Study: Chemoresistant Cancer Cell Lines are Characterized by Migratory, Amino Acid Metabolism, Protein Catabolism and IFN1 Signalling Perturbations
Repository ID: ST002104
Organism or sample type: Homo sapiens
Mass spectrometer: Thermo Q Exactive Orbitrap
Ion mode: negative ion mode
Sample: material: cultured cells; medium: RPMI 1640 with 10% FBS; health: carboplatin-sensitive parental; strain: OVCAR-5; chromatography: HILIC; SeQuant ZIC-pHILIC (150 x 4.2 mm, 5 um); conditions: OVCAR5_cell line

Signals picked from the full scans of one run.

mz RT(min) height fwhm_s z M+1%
145.0161 12.39 4.2e5 13 - -
307.8666 12.39 4.1e5 23 - -
195.9765 12.39 3.9e5 11 - -
588.2037 12.39 3.8e5 31 - -
215.9490 12.39 3.6e5 11 - -
219.1748 12.39 3.0e5 12 - -
145.0313 12.41 2.5e6 5 - -
597.3854 12.41 1.4e6 15 - -
302.8845 12.41 1.3e6 16 - -
245.9495 12.41 9.4e5 12 - -
145.0025 12.41 5.7e5 5 - -
741.4974 12.41 5.6e5 10 - -
311.8502 12.41 5.4e5 15 - -
102.0639 12.41 4.9e5 12 - -
195.9856 12.41 2.5e5 12 - -
304.8826 12.42 4.6e5 18 - -
249.7815 12.42 3.7e5 53 - -
305.8685 12.42 2.5e5 15 - -
193.9879 12.44 7.7e5 15 - -
589.1994 12.44 5.8e5 33 - -
391.8172 12.44 3.9e5 18 - -
229.0326 12.44 3.5e5 13 - -
333.8790 12.45 2.4e6 10 - -
331.8812 12.45 2.1e6 11 - -
335.8768 12.45 9.9e5 12 - -
422.8119 12.45 9.7e5 13 - -
127.0400 12.45 9.4e5 14 - -
120.0696 12.45 9.1e5 11 - -
144.1693 12.45 8.0e5 8 - -
145.9395 12.45 7.3e5 6 - -
424.8097 12.45 6.7e5 13 - -
293.1754 12.45 5.5e5 77 - -
229.7905 12.45 5.4e5 16 - -
207.0506 12.45 5.4e5 12 - -
598.3896 12.45 5.2e5 13 - -
295.9046 12.45 4.3e5 12 - -
355.0278 12.45 4.0e5 10 - -
585.2029 12.47 1.2e6 35 1 35
353.0300 12.47 9.7e5 8 - -
420.8139 12.47 6.9e5 14 - -
208.9700 12.47 6.5e5 5 - -
193.9798 12.47 5.9e5 17 - -
233.9814 12.47 3.3e5 12 - -
490.5961 12.47 2.9e5 13 - -
123.8976 12.47 2.6e5 15 - -
587.2004 12.48 1.5e6 35 - -
145.0756 12.48 1.4e6 6 - -
167.0322 12.48 9.3e5 14 - -
356.1381 12.48 2.7e5 10 - -
206.9719 12.50 9.4e5 16 - -
340.8471 12.50 5.2e5 16 - -
224.8016 12.50 2.9e5 60 - -
145.0944 12.51 6.1e5 6 - -
296.7803 12.51 3.1e5 20 - -
342.8444 12.53 7.9e5 15 - -
149.0451 12.53 6.3e5 15 - -
267.7474 12.53 2.6e5 11 - -
494.5916 12.53 2.5e5 25 - -
145.0723 12.55 1.3e6 5 - -
226.1639 12.55 6.2e5 73 - -
678.4994 12.56 3.1e5 29 - -
372.2214 12.56 2.9e5 9 - -
160.8490 12.56 2.5e5 5 - -
231.1094 12.58 4.1e5 10 - -
208.8334 12.58 3.2e5 32 - -
168.0496 12.59 2.5e5 22 - -
118.9333 12.65 2.8e5 52 - -
105.0191 12.67 1.2e6 14 - -
168.0775 12.67 5.0e5 17 - -
203.8141 12.67 3.3e5 34 - -
330.6618 12.68 2.5e6 44 - -
96.9353 12.68 1.8e6 95 - -
334.6570 12.68 1.7e6 42 - -
222.0978 12.68 1.1e6 13 - -
328.6642 12.68 9.9e5 42 - -
318.7236 12.68 7.5e5 69 - -
532.4519 12.68 4.8e5 9 - -
530.4537 12.68 4.6e5 16 - -
312.6960 12.68 4.3e5 16 - -
314.6938 12.68 4.2e5 36 - -
205.8117 12.68 3.9e5 36 - -
572.0790 12.68 3.1e5 14 - -
294.7303 12.68 2.9e5 36 - -
432.5554 12.68 2.8e5 17 - -
287.7971 12.68 2.6e5 19 - -
137.9536 12.68 2.6e5 42 - -
259.7824 12.68 2.3e5 10 - -
196.8316 12.70 3.1e5 11 - -
204.8379 12.71 5.1e5 106 - -
101.0241 12.71 3.8e5 16 - -
301.7323 12.71 2.6e5 20 - -
341.1713 12.73 2.5e5 7 - -
232.9279 12.74 1.1e6 13 - -
290.0877 12.74 1.1e6 19 1 13
234.9257 12.74 9.4e5 12 - -
205.8665 12.74 3.4e5 15 - -
203.8187 12.76 2.4e5 19 - -
587.3653 12.77 2.5e5 15 - -
205.8163 12.79 3.0e5 31 - -
248.9591 12.79 2.5e5 14 - -
391.1534 12.82 5.6e5 16 1 24
279.9623 12.83 6.6e5 12 - -
295.0834 12.83 5.3e5 8 - -
405.1038 12.83 3.9e5 14 - -
319.6983 12.83 3.4e5 17 - -
384.1249 12.83 2.9e5 10 - -
311.1151 12.83 2.9e5 10 - -
325.6914 12.83 2.5e5 45 - -
190.0935 12.85 1.6e6 15 - -
175.0608 12.85 5.9e5 29 - -
632.4028 12.85 2.4e5 13 - -
277.9646 12.86 8.0e5 13 - -
332.1347 12.86 4.1e5 9 - -
423.0606 12.86 3.4e5 13 - -
91.0285 12.86 2.5e5 28 - -
383.1217 12.88 1.4e6 12 - -
281.9804 12.88 2.4e5 21 - -
202.0482 12.89 1.7e6 19 - -
241.9880 12.89 4.1e5 19 - -
489.3025 12.89 2.7e5 9 - -
259.9900 12.91 2.6e5 18 - -
487.3046 12.92 6.1e5 17 - -
94.9803 12.97 1.6e6 92 - -
173.0928 12.97 1.1e6 15 - -
218.0488 12.98 6.0e5 14 - -
321.6960 12.98 5.0e5 45 - -
242.0406 12.98 4.7e5 24 - -
308.0124 12.98 3.6e5 16 - -
205.8641 12.98 3.2e5 4 - -
132.0300 12.98 2.9e5 13 - -
342.9412 13.00 2.5e5 5 - -
140.0715 13.02 3.1e5 16 - -
315.7318 13.02 3.0e5 30 - -
532.4513 13.03 4.3e5 13 - -
299.7641 13.03 2.6e5 7 - -
253.0923 13.03 2.5e5 14 - -
218.7927 13.05 7.2e5 46 - -
534.4482 13.05 2.5e5 10 - -
526.4587 13.05 2.3e5 14 - -
528.4559 13.09 5.0e5 12 - -
530.4533 13.09 4.7e5 14 - -
313.7338 13.09 3.7e5 37 - -
278.7108 13.09 2.3e5 56 - -
157.0502 13.09 2.3e5 88 - -
98.9336 13.11 7.8e5 29 - -
386.6979 13.11 3.1e5 39 - -
430.5578 13.12 3.6e5 12 - -
336.6543 13.14 6.9e5 42 - -
323.6936 13.14 5.0e5 43 - -
176.0713 13.14 4.0e5 128 - -
384.6997 13.14 3.9e5 53 - -
205.8519 13.14 3.8e5 100 - -
305.7281 13.14 3.6e5 16 - -
276.7133 13.14 2.6e5 27 - -
382.1348 13.15 2.4e5 16 - -
332.8241 13.18 2.6e5 11 - -
196.9513 13.18 2.4e5 13 - -
330.8258 13.18 2.3e5 9 - -
332.9883 13.20 2.7e5 10 - -
279.0523 13.20 2.3e5 11 - -
236.9229 13.23 6.8e5 16 - -
203.8536 13.23 3.1e5 99 - -
587.3651 13.24 3.9e5 14 1 33
666.1218 13.24 3.5e5 15 - -
145.0613 13.26 2.8e5 10 - -
235.9288 13.27 2.5e5 17 - -
331.5547 13.29 6.3e5 16 - -
686.0986 13.29 4.9e5 15 1 32
100.9853 13.30 2.4e6 20 - -
665.1189 13.30 1.1e6 15 - -
866.3523 13.30 3.6e5 15 2 79
323.0784 13.32 5.3e5 13 - -
117.0190 13.32 2.6e5 16 - -
344.1009 13.33 2.7e5 15 - -
204.0508 13.35 3.1e5 9 - -
205.8164 13.36 2.6e5 5 - -
478.6235 13.38 2.4e5 38 - -
339.0862 13.40 4.4e5 12 - -
240.9775 13.43 3.5e5 12 - -
253.0924 13.43 3.4e5 10 - -
276.9540 13.44 1.9e6 17 1 6
290.0878 13.44 4.7e5 13 - -
280.9492 13.44 3.0e5 16 - -
345.1034 13.44 2.6e5 22 - -
242.0514 13.46 1.6e6 17 - -
102.0558 13.46 3.9e5 13 - -
180.8126 13.46 2.3e5 62 - -
211.0010 13.47 5.9e5 11 - -
492.5935 13.47 3.7e5 28 - -
131.0347 13.49 6.4e5 19 - -
113.0242 13.50 2.1e6 17 - -
143.0347 13.50 1.5e6 20 - -
359.1189 13.52 1.9e6 15 1 15
366.1084 13.52 8.0e5 16 - -
379.0853 13.52 4.4e5 11 - -
119.0347 13.53 7.4e5 20 - -
215.0324 13.55 1.3e6 15 1 9
180.0592 13.55 7.8e5 18 - -
759.1784 13.55 5.0e5 15 1 42
161.0453 13.56 2.2e6 19 1 9
